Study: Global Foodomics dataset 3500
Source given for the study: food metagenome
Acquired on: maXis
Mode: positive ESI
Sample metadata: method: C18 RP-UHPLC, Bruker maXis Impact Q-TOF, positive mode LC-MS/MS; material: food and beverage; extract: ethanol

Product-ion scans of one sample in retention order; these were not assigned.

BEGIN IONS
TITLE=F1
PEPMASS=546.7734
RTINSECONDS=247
129.1020 191
146.0602 203
159.0911 230
183.1495 159
188.0702 999
189.0792 147
205.0972 216
211.1445 69
415.2342 77
529.2621 64
END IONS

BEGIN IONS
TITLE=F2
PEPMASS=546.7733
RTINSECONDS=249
129.1019 230
146.0601 155
159.0922 168
183.1520 207
188.0708 999
189.0804 127
205.0980 177
318.1819 84
428.2198 81
446.2240 82
END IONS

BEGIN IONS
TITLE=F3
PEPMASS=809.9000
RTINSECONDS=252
183.1491 999
184.1527 131
205.0968 132
211.1435 580
212.1462 145
268.1664 186
318.1833 186
355.1971 138
415.2365 617
809.9038 794
END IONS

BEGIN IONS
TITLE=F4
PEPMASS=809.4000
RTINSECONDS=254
70.0657 133
183.1489 999
205.0986 130
211.1437 426
318.1811 118
355.1989 103
415.2351 524
416.2326 98
707.3516 95
809.3976 691
END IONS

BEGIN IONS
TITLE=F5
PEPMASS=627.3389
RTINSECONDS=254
136.0749 200
185.1653 317
213.1605 198
217.1349 151
270.1209 121
502.2634 80
542.0121 109
623.0306 81
624.0353 999
625.0364 165
END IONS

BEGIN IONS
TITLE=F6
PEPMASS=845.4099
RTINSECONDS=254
183.1499 888
188.0682 147
205.0977 197
211.1446 563
268.1669 114
318.1812 145
415.2328 613
416.2404 216
743.3639 153
845.4122 999
END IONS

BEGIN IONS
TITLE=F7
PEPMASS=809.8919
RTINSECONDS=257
183.1492 999
184.1526 95
188.0729 146
205.0988 159
211.1423 453
268.1666 121
415.2328 440
416.2338 135
484.2434 133
809.8898 799
END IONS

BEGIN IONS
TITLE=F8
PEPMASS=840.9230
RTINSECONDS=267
270.1201 223
341.1456 252
410.1678 999
411.1700 214
428.1774 654
523.2536 657
541.2591 485
634.3290 681
635.3342 270
640.3333 331
END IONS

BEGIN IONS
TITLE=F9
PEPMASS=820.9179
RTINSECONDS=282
230.1146 999
337.2228 343
365.2151 284
410.1659 725
428.1745 388
523.2551 369
541.2604 300
594.3268 295
609.3386 177
640.3297 273
END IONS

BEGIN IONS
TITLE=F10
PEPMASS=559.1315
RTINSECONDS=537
223.0615 49
224.0633 54
225.0563 61
287.0096 40
299.0619 73
301.0608 75
356.0681 47
357.0675 116
358.0703 47
559.1317 999
END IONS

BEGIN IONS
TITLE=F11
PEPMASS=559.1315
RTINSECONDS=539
223.0620 80
224.0644 45
225.0441 85
285.0101 37
287.0088 71
299.0603 85
301.0580 88
356.0703 42
357.0666 138
559.1301 999
END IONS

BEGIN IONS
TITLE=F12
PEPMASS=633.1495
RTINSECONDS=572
223.0629 102
225.0559 67
299.0615 55
300.0617 50
301.0607 77
355.0695 98
356.0683 77
357.0670 146
358.0685 53
633.1495 999
END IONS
